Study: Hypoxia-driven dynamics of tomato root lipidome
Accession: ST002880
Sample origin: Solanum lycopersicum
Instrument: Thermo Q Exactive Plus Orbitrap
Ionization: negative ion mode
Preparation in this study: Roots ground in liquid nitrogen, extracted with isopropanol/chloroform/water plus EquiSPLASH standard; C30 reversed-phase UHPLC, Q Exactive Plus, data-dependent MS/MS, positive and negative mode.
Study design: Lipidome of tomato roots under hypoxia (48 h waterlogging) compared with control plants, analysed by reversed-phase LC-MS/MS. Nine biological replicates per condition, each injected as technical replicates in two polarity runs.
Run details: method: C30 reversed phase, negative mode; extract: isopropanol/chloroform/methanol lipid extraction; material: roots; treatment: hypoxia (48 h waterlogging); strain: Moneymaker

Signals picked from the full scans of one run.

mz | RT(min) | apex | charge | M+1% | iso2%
220.8771 | 24.02 | 3.2e5 | - | - | -
219.8782 | 24.02 | 3.0e5 | - | - | -
258.9008 | 24.02 | 2.5e5 | - | - | -
342.8551 | 24.02 | 2.4e5 | - | - | -
112.9802 | 24.02 | 2.4e5 | - | - | -
190.8876 | 24.02 | 2.2e5 | - | - | -
218.8775 | 24.02 | 2.1e5 | - | - | -
221.8784 | 24.02 | 2.0e5 | - | - | -
118.9255 | 24.02 | 1.9e5 | - | - | -
336.8559 | 24.02 | 1.2e5 | - | - | -
164.8945 | 24.02 | 1.1e5 | - | - | -
161.8930 | 24.02 | 1.0e5 | - | - | -
180.9724 | 24.02 | 1.0e5 | - | - | -
189.8883 | 24.02 | 9.0e4 | - | - | -
290.8658 | 24.02 | 8.2e4 | - | - | -
333.8561 | 24.02 | 7.7e4 | - | - | -
319.8729 | 24.02 | 7.5e4 | - | - | -
343.8525 | 24.02 | 7.4e4 | - | - | -
206.9722 | 24.02 | 7.2e4 | - | - | -
287.8662 | 24.02 | 6.1e4 | - | - | -
199.8504 | 24.02 | 5.9e4 | - | - | -
329.9018 | 24.02 | 5.7e4 | - | - | -
322.7979 | 24.02 | 5.6e4 | - | - | -
241.8564 | 24.02 | 5.5e4 | - | - | -
173.8682 | 24.02 | 5.3e4 | - | - | -
335.8563 | 24.02 | 5.2e4 | - | - | -
115.9159 | 24.02 | 5.1e4 | - | - | -
332.8555 | 24.02 | 5.1e4 | - | - | -
139.0058 | 24.02 | 4.8e4 | - | - | -
189.9204 | 24.05 | 3.0e5 | - | - | -
101.9323 | 24.05 | 2.9e5 | - | - | -
551.1989 | 24.05 | 2.6e5 | - | - | -
248.9604 | 24.05 | 2.1e5 | - | - | -
160.9174 | 24.05 | 1.8e5 | - | - | -
184.8890 | 24.05 | 1.6e5 | - | - | -
112.9895 | 24.05 | 9.8e4 | - | - | -
106.9171 | 24.05 | 9.3e4 | - | - | -
112.9977 | 24.05 | 9.0e4 | - | - | -
158.9899 | 24.05 | 6.6e4 | - | - | -
271.0161 | 24.05 | 6.2e4 | - | - | -
257.9085 | 24.05 | 6.2e4 | - | - | -
197.9625 | 24.05 | 6.0e4 | - | - | -
206.8503 | 24.05 | 5.7e4 | - | - | -
248.8494 | 24.05 | 5.4e4 | - | - | -
115.8796 | 24.05 | 5.3e4 | - | - | -
158.9108 | 24.05 | 4.8e4 | - | - | -
112.9810 | 24.08 | 2.3e5 | - | - | -
112.9457 | 24.08 | 2.2e5 | - | - | -
148.9178 | 24.08 | 1.8e5 | - | - | -
814.6339 | 24.08 | 9.5e4 | 1 | 46 | -
158.8922 | 24.08 | 9.1e4 | - | - | -
127.0387 | 24.08 | 8.8e4 | - | - | -
416.2276 | 24.08 | 6.8e4 | - | - | -
135.8937 | 24.08 | 6.6e4 | - | - | -
299.9192 | 24.08 | 6.6e4 | - | - | -
236.0827 | 24.11 | 1.9e5 | - | - | -
754.6572 | 24.11 | 1.9e5 | 1 | 45 | -
237.0804 | 24.11 | 8.1e4 | - | - | -
822.6451 | 24.11 | 7.8e4 | - | - | -
239.0598 | 24.11 | 6.8e4 | - | - | -
313.0788 | 24.11 | 6.3e4 | - | - | -
180.8832 | 24.11 | 5.8e4 | - | - | -
165.0400 | 24.11 | 5.2e4 | - | - | -
113.0236 | 24.13 | 2.3e5 | - | - | -
928.7016 | 24.13 | 1.9e5 | 1 | 56 | 19
912.7149 | 24.19 | 5.9e4 | 1 | 48 | -
983.7326 | 24.25 | 1.2e5 | 1 | 56 | 19
840.6484 | 24.29 | 1.4e5 | - | - | -
113.9876 | 24.30 | 4.6e5 | - | - | -
991.7459 | 24.32 | 1.0e5 | 1 | 73 | -
599.5413 | 24.35 | 2.4e5 | 1 | 45 | 10
726.6623 | 24.37 | 1.5e5 | 1 | 63 | -
158.8918 | 24.37 | 6.5e4 | - | - | -
114.9328 | 24.40 | 2.5e5 | - | - | -
852.6491 | 24.40 | 2.0e5 | 1 | 41 | -
162.8925 | 24.40 | 1.7e5 | - | - | -
142.9279 | 24.40 | 1.7e5 | - | - | -
221.8784 | 24.40 | 1.5e5 | - | - | -
130.9278 | 24.40 | 1.1e5 | - | - | -
131.9144 | 24.40 | 1.1e5 | - | - | -
213.9103 | 24.40 | 8.6e4 | - | - | -
112.9976 | 24.40 | 7.6e4 | - | - | -
170.8324 | 24.40 | 5.0e4 | - | - | -
180.8832 | 24.40 | 5.0e4 | - | - | -
333.8562 | 24.40 | 5.0e4 | - | - | -
156.9801 | 24.43 | 4.3e5 | - | - | -
145.9225 | 24.43 | 3.9e5 | 1 | 10 | -
222.8779 | 24.43 | 3.8e5 | - | - | -
113.0230 | 24.43 | 2.8e5 | - | - | -
220.8771 | 24.43 | 2.7e5 | - | - | -
133.9224 | 24.43 | 2.5e5 | - | - | -
219.8783 | 24.43 | 2.4e5 | - | - | -
118.9229 | 24.43 | 2.3e5 | - | - | -
189.9204 | 24.43 | 2.2e5 | - | - | -
190.8877 | 24.43 | 1.5e5 | - | - | -
159.8929 | 24.43 | 1.4e5 | - | - | -
160.8917 | 24.43 | 1.2e5 | - | - | -
258.9009 | 24.43 | 1.1e5 | - | - | -
156.8939 | 24.43 | 1.1e5 | - | - | -
187.8881 | 24.43 | 1.0e5 | - | - | -
184.8891 | 24.43 | 1.0e5 | - | - | -
336.8558 | 24.43 | 6.8e4 | - | - | -
158.9899 | 24.43 | 6.5e4 | - | - | -
236.9301 | 24.43 | 5.9e4 | - | - | -
251.8853 | 24.43 | 5.9e4 | - | - | -
192.8898 | 24.43 | 5.8e4 | - | - | -
173.9254 | 24.43 | 5.7e4 | - | - | -
194.8776 | 24.43 | 5.3e4 | - | - | -
197.9626 | 24.43 | 5.0e4 | - | - | -
117.9273 | 24.45 | 4.8e5 | - | - | -
113.9249 | 24.45 | 2.5e5 | - | - | -
216.8792 | 24.45 | 2.2e5 | - | - | -
112.9445 | 24.45 | 2.1e5 | - | - | -
224.8800 | 24.45 | 1.8e5 | - | - | -
117.9178 | 24.45 | 1.8e5 | - | - | -
916.7021 | 24.45 | 1.8e5 | 1 | 59 | 21
218.8776 | 24.45 | 1.5e5 | - | - | -
118.9256 | 24.45 | 1.4e5 | - | - | -
188.8871 | 24.45 | 1.1e5 | - | - | -
189.8883 | 24.45 | 7.3e4 | - | - | -
186.8874 | 24.45 | 6.6e4 | - | - | -
738.6626 | 24.45 | 6.5e4 | - | - | -
233.9304 | 24.45 | 6.4e4 | - | - | -
134.9206 | 24.45 | 6.4e4 | - | - | -
200.8582 | 24.45 | 6.2e4 | - | - | -
299.9193 | 24.45 | 6.1e4 | - | - | -
101.9401 | 24.45 | 5.3e4 | - | - | -
287.8662 | 24.45 | 5.2e4 | - | - | -
663.5729 | 24.48 | 2.4e5 | 1 | 57 | 16
112.9875 | 24.48 | 1.7e5 | - | - | -
136.8905 | 24.48 | 9.4e4 | - | - | -
117.9237 | 24.48 | 6.6e4 | - | - | -
102.9305 | 24.48 | 5.5e4 | - | - | -
157.9000 | 24.48 | 5.0e4 | - | - | -
134.8935 | 24.51 | 2.9e5 | - | - | -
160.9174 | 24.51 | 1.1e5 | - | - | -
210.8485 | 24.51 | 7.4e4 | - | - | -
206.8504 | 24.51 | 6.8e4 | - | - | -
210.9160 | 24.51 | 4.9e4 | - | - | -
112.9810 | 24.54 | 2.0e5 | - | - | -
112.9457 | 24.54 | 2.0e5 | - | - | -
353.2125 | 24.54 | 1.1e5 | 1 | 32 | -
212.8492 | 24.54 | 1.1e5 | - | - | -
290.8658 | 24.54 | 7.8e4 | - | - | -
209.8493 | 24.54 | 7.5e4 | - | - | -
208.8483 | 24.54 | 6.1e4 | - | - | -
124.9901 | 24.54 | 5.5e4 | - | - | -
839.6625 | 24.54 | 5.2e4 | - | - | -
383.2595 | 24.56 | 4.7e5 | 1 | 32 | 7
433.3689 | 24.56 | 2.7e5 | 1 | 36 | -
437.2060 | 24.56 | 2.2e5 | 1 | 21 | -
793.6567 | 24.56 | 8.2e4 | 1 | 61 | -
145.9257 | 24.56 | 4.8e4 | - | - | -
885.6833 | 24.56 | 4.7e4 | - | - | -
113.9249 | 24.59 | 3.1e5 | - | - | -
415.2242 | 24.59 | 2.3e5 | 1 | 27 | -
597.1890 | 24.59 | 1.8e5 | 1 | 42 | -
643.1790 | 24.59 | 1.4e5 | 1 | 40 | -
206.8828 | 24.59 | 5.9e4 | - | - | -
551.1989 | 24.62 | 2.6e5 | 1 | 26 | -
113.0238 | 24.62 | 2.0e5 | - | - | -
235.0848 | 24.62 | 1.9e5 | - | - | -
137.0233 | 24.62 | 1.8e5 | - | - | -
926.6856 | 24.62 | 7.3e4 | - | - | -
164.8945 | 24.62 | 7.3e4 | - | - | -
222.0305 | 24.62 | 6.8e4 | - | - | -
158.9682 | 24.62 | 5.5e4 | - | - | -
101.9227 | 24.62 | 5.3e4 | - | - | -
146.9225 | 24.64 | 4.1e5 | - | - | -
121.0282 | 24.64 | 2.9e5 | - | - | -
113.0227 | 24.64 | 2.2e5 | - | - | -
101.9323 | 24.64 | 2.0e5 | - | - | -
248.9605 | 24.64 | 1.4e5 | - | - | -
145.9302 | 24.64 | 1.3e5 | - | - | -
407.1689 | 24.64 | 1.0e5 | - | - | -
165.0184 | 24.64 | 6.8e4 | - | - | -
161.8931 | 24.64 | 6.8e4 | - | - | -
118.9353 | 24.64 | 6.6e4 | - | - | -
341.2403 | 24.64 | 6.4e4 | - | - | -
726.6621 | 24.64 | 6.3e4 | 1 | 70 | -
271.0162 | 24.64 | 5.1e4 | - | - | -
100.9447 | 24.64 | 4.8e4 | - | - | -
613.5568 | 24.64 | 4.8e4 | - | - | -
112.9448 | 24.67 | 1.5e5 | - | - | -
997.7492 | 24.67 | 1.0e5 | - | - | -
148.9380 | 24.67 | 9.3e4 | - | - | -
112.9977 | 24.67 | 7.5e4 | - | - | -
845.6514 | 24.67 | 5.7e4 | 1 | 66 | -
113.0231 | 24.74 | 1.5e5 | - | - | -
738.6625 | 24.76 | 1.5e5 | 1 | 50 | 13
239.0596 | 24.79 | 6.7e4 | - | - | -
165.0400 | 24.79 | 6.2e4 | - | - | -
313.0788 | 24.79 | 5.8e4 | 1 | 24 | -
817.6512 | 24.82 | 5.4e4 | 1 | 61 | -
828.6493 | 24.84 | 4.7e5 | 1 | 51 | 16
433.3689 | 24.87 | 2.6e5 | - | - | -
145.0495 | 24.89 | 4.4e5 | - | - | -
113.9249 | 24.89 | 2.7e5 | - | - | -
597.1889 | 24.89 | 2.7e5 | - | - | -
159.9779 | 24.89 | 2.4e5 | - | - | -
160.9728 | 24.89 | 2.0e5 | - | - | -
942.7174 | 24.89 | 1.9e5 | 1 | 68 | 21
113.0224 | 24.89 | 1.8e5 | - | - | -
156.8939 | 24.89 | 1.3e5 | - | - | -
112.9977 | 24.89 | 8.9e4 | - | - | -
112.9907 | 24.89 | 6.7e4 | - | - | -
343.8526 | 24.89 | 6.2e4 | - | - | -
206.8827 | 24.89 | 5.7e4 | - | - | -
117.9237 | 24.89 | 5.6e4 | - | - | -
599.5411 | 24.89 | 5.2e4 | - | - | -
133.9224 | 24.92 | 2.4e5 | - | - | -
112.9457 | 24.92 | 2.4e5 | - | - | -
189.9204 | 24.92 | 2.1e5 | - | - | -
224.8799 | 24.92 | 1.8e5 | - | - | -
221.8784 | 24.92 | 1.7e5 | - | - | -
342.8552 | 24.92 | 1.7e5 | - | - | -
160.8917 | 24.92 | 1.6e5 | - | - | -
180.9724 | 24.92 | 1.4e5 | - | - | -
118.9256 | 24.92 | 1.2e5 | - | - | -
258.9009 | 24.92 | 1.2e5 | - | - | -
332.8267 | 24.92 | 1.0e5 | - | - | -
251.8853 | 24.92 | 8.1e4 | - | - | -
192.8897 | 24.92 | 7.9e4 | - | - | -
438.2094 | 24.92 | 6.8e4 | - | - | -
100.9447 | 24.92 | 6.3e4 | - | - | -
196.8784 | 24.92 | 6.0e4 | - | - | -
329.9016 | 24.92 | 5.7e4 | - | - | -
102.9321 | 24.92 | 5.3e4 | - | - | -
129.8781 | 24.92 | 4.7e4 | - | - | -
219.8783 | 24.95 | 2.6e5 | - | - | -
190.8876 | 24.95 | 1.7e5 | - | - | -
187.8880 | 24.95 | 1.3e5 | - | - | -
112.9789 | 24.95 | 9.8e4 | - | - | -
210.9160 | 24.95 | 9.1e4 | - | - | -
288.8650 | 24.95 | 8.1e4 | - | - | -
980.7692 | 24.95 | 8.0e4 | 1 | 53 | -
286.8655 | 24.95 | 6.0e4 | - | - | -
289.8665 | 24.95 | 5.1e4 | - | - | -
333.8562 | 24.95 | 5.0e4 | - | - | -
248.9604 | 24.97 | 5.0e5 | 1 | 5 | -
290.8658 | 24.97 | 1.3e5 | - | - | -
319.8729 | 24.97 | 1.3e5 | - | - | -
197.9625 | 24.97 | 1.2e5 | - | - | -
213.9103 | 24.97 | 1.1e5 | - | - | -
127.0388 | 24.97 | 1.0e5 | - | - | -
284.8672 | 24.97 | 8.9e4 | - | - | -
158.8922 | 24.97 | 7.4e4 | - | - | -
241.8564 | 24.97 | 7.0e4 | - | - | -
292.8679 | 24.97 | 6.8e4 | - | - | -
294.9504 | 24.97 | 6.6e4 | - | - | -
134.9206 | 24.97 | 6.3e4 | - | - | -
280.8983 | 24.97 | 5.9e4 | - | - | -
222.8778 | 25.00 | 4.4e5 | - | - | -
145.9225 | 25.00 | 4.2e5 | 1 | 10 | -
156.9800 | 25.00 | 3.8e5 | - | - | -
220.8771 | 25.00 | 3.1e5 | - | - | -
118.9229 | 25.00 | 3.0e5 | - | - | -
112.9807 | 25.00 | 2.3e5 | - | - | -
114.9327 | 25.00 | 2.2e5 | - | - | -
142.9279 | 25.00 | 2.0e5 | - | - | -
218.8775 | 25.00 | 1.7e5 | - | - | -
145.9301 | 25.00 | 1.5e5 | - | - | -
271.0161 | 25.00 | 1.3e5 | - | - | -
188.8871 | 25.00 | 1.3e5 | - | - | -
130.9278 | 25.00 | 1.1e5 | - | - | -
287.8662 | 25.00 | 1.0e5 | - | - | -
643.1790 | 25.00 | 1.0e5 | 1 | 64 | 25
336.8559 | 25.00 | 9.7e4 | - | - | -
161.8931 | 25.00 | 9.5e4 | - | - | -
160.9783 | 25.00 | 8.0e4 | - | - | -
164.8945 | 25.00 | 7.9e4 | - | - | -
189.8883 | 25.00 | 7.5e4 | - | - | -
206.9722 | 25.00 | 7.4e4 | - | - | -
583.1364 | 25.00 | 6.9e4 | - | - | -
322.7977 | 25.00 | 6.7e4 | - | - | -
257.9086 | 25.00 | 6.3e4 | - | - | -
157.9000 | 25.00 | 6.2e4 | - | - | -
334.8548 | 25.00 | 5.9e4 | - | - | -
248.8494 | 25.00 | 5.7e4 | - | - | -
243.8534 | 25.00 | 5.6e4 | - | - | -
173.8682 | 25.00 | 5.5e4 | - | - | -
163.8393 | 25.00 | 5.5e4 | - | - | -
101.9227 | 25.00 | 5.2e4 | - | - | -
397.8890 | 25.00 | 5.0e4 | - | - | -
168.8353 | 25.00 | 5.0e4 | - | - | -
113.0236 | 25.03 | 3.2e5 | - | - | -
551.1989 | 25.03 | 3.0e5 | 1 | 29 | -
134.8935 | 25.03 | 2.8e5 | - | - | -
216.8792 | 25.03 | 2.6e5 | - | - | -
162.8925 | 25.03 | 2.1e5 | - | - | -
101.9323 | 25.03 | 2.1e5 | - | - | -
437.2058 | 25.03 | 2.1e5 | - | - | -
182.9879 | 25.03 | 1.5e5 | - | - | -
159.8929 | 25.03 | 1.5e5 | - | - | -
184.8891 | 25.03 | 1.3e5 | - | - | -
407.1689 | 25.03 | 1.3e5 | 1 | 21 | -
160.9174 | 25.03 | 1.3e5 | - | - | -
598.1916 | 25.03 | 9.7e4 | - | - | -
183.8971 | 25.03 | 9.5e4 | - | - | -
434.3723 | 25.03 | 9.3e4 | - | - | -
186.8873 | 25.03 | 9.2e4 | - | - | -
299.9193 | 25.03 | 8.9e4 | - | - | -
200.8582 | 25.03 | 7.8e4 | - | - | -
170.8323 | 25.03 | 7.4e4 | - | - | -
176.9124 | 25.03 | 7.4e4 | - | - | -
118.9353 | 25.03 | 6.4e4 | - | - | -
165.8364 | 25.03 | 5.6e4 | - | - | -
173.9254 | 25.03 | 5.1e4 | - | - | -
102.9305 | 25.03 | 5.0e4 | - | - | -
234.9293 | 25.03 | 4.8e4 | - | - | -
112.9777 | 25.03 | 4.7e4 | - | - | -
112.9801 | 25.06 | 2.5e5 | - | - | -
180.8832 | 25.06 | 5.7e4 | - | - | -
212.8492 | 25.08 | 1.5e5 | - | - | -
206.8503 | 25.08 | 1.0e5 | - | - | -
209.8493 | 25.08 | 9.8e4 | - | - | -
210.8484 | 25.08 | 9.6e4 | - | - | -
136.8905 | 25.08 | 9.4e4 | - | - | -
208.8482 | 25.08 | 7.0e4 | - | - | -
214.8511 | 25.08 | 5.6e4 | - | - | -
211.8499 | 25.08 | 5.3e4 | - | - | -
722.6677 | 25.11 | 5.8e4 | - | - | -
696.6513 | 25.14 | 7.6e4 | - | - | -
752.6773 | 25.16 | 6.0e4 | - | - | -
842.6652 | 25.21 | 5.1e4 | 1 | 49 | -
859.6674 | 25.25 | 2.5e5 | 1 | 58 | -
239.0597 | 25.28 | 1.3e5 | - | - | -
545.4943 | 25.28 | 1.1e5 | - | - | -
313.0790 | 25.28 | 8.9e4 | - | - | -
165.0400 | 25.28 | 8.1e4 | - | - | -
223.0281 | 25.28 | 4.7e4 | - | - | -
112.9809 | 25.31 | 2.3e5 | - | - | -
899.7357 | 25.31 | 1.0e5 | 1 | 56 | -
113.0231 | 25.33 | 3.0e5 | - | - | -
740.6777 | 25.33 | 1.0e5 | - | - | -
258.9008 | 25.33 | 9.7e4 | - | - | -
241.8564 | 25.33 | 9.6e4 | - | - | -
643.1789 | 25.33 | 8.7e4 | - | - | -
100.9447 | 25.33 | 5.7e4 | - | - | -
128.9273 | 25.33 | 4.8e4 | - | - | -
598.1911 | 25.36 | 8.0e4 | - | - | -
336.8559 | 25.36 | 7.6e4 | - | - | -
111.0074 | 25.36 | 6.3e4 | - | - | -
210.9160 | 25.36 | 6.2e4 | - | - | -
437.2059 | 25.39 | 2.2e5 | - | - | -
196.8784 | 25.39 | 7.3e4 | - | - | -
112.9447 | 25.44 | 2.5e5 | - | - | -
160.9174 | 25.44 | 1.1e5 | - | - | -
158.8921 | 25.44 | 7.3e4 | - | - | -
193.0275 | 25.44 | 6.6e4 | - | - | -
842.6645 | 25.44 | 5.9e4 | - | - | -
158.9898 | 25.44 | 5.5e4 | - | - | -
213.9102 | 25.47 | 9.9e4 | - | - | -
170.8324 | 25.47 | 8.4e4 | - | - | -
180.9723 | 25.50 | 1.4e5 | - | - | -
197.9625 | 25.50 | 1.3e5 | - | - | -
251.8854 | 25.50 | 8.8e4 | - | - | -
200.8582 | 25.50 | 6.3e4 | - | - | -
332.8268 | 25.50 | 6.0e4 | - | - | -
329.9018 | 25.50 | 5.4e4 | - | - | -
644.1810 | 25.50 | 5.1e4 | - | - | -
262.9118 | 25.50 | 5.1e4 | - | - | -
172.8293 | 25.50 | 4.7e4 | - | - | -
118.9229 | 25.52 | 2.7e5 | - | - | -
112.9875 | 25.52 | 1.8e5 | - | - | -
142.9279 | 25.52 | 1.7e5 | - | - | -
271.0162 | 25.52 | 1.4e5 | - | - | -
287.8663 | 25.52 | 1.0e5 | - | - | -
319.8729 | 25.52 | 9.4e4 | - | - | -
288.8649 | 25.52 | 8.6e4 | - | - | -
168.8354 | 25.52 | 8.2e4 | - | - | -
294.9504 | 25.52 | 8.0e4 | - | - | -
280.8984 | 25.52 | 6.5e4 | - | - | -
438.2095 | 25.52 | 6.5e4 | - | - | -
243.8535 | 25.52 | 5.7e4 | - | - | -
248.8493 | 25.52 | 5.4e4 | - | - | -
292.8679 | 25.52 | 5.4e4 | - | - | -
180.8832 | 25.52 | 5.2e4 | - | - | -
583.1367 | 25.52 | 5.1e4 | - | - | -
286.8655 | 25.52 | 4.9e4 | - | - | -
102.9305 | 25.52 | 4.8e4 | - | - | -
551.1989 | 25.55 | 3.7e5 | 1 | 27 | -
121.0282 | 25.55 | 3.1e5 | - | - | -
112.9801 | 25.55 | 2.7e5 | - | - | -
131.9144 | 25.55 | 9.5e4 | - | - | -
257.9086 | 25.55 | 4.9e4 | - | - | -
597.1889 | 25.58 | 2.0e5 | - | - | -
114.9885 | 25.58 | 1.8e5 | - | - | -
885.6828 | 25.60 | 3.2e5 | 1 | 55 | 21
873.6830 | 25.60 | 1.2e5 | - | - | -
172.0971 | 25.60 | 7.7e4 | - | - | -
899.6983 | 25.60 | 4.9e4 | - | - | -
127.0387 | 25.66 | 9.0e4 | - | - | -
134.8935 | 25.68 | 4.4e5 | - | - | -
239.0595 | 25.68 | 2.2e5 | - | - | -
136.8905 | 25.68 | 1.5e5 | - | - | -
313.0788 | 25.68 | 1.4e5 | - | - | -
165.0399 | 25.68 | 1.3e5 | - | - | -
223.0281 | 25.68 | 7.0e4 | - | - | -
210.8484 | 25.74 | 1.9e5 | - | - | -
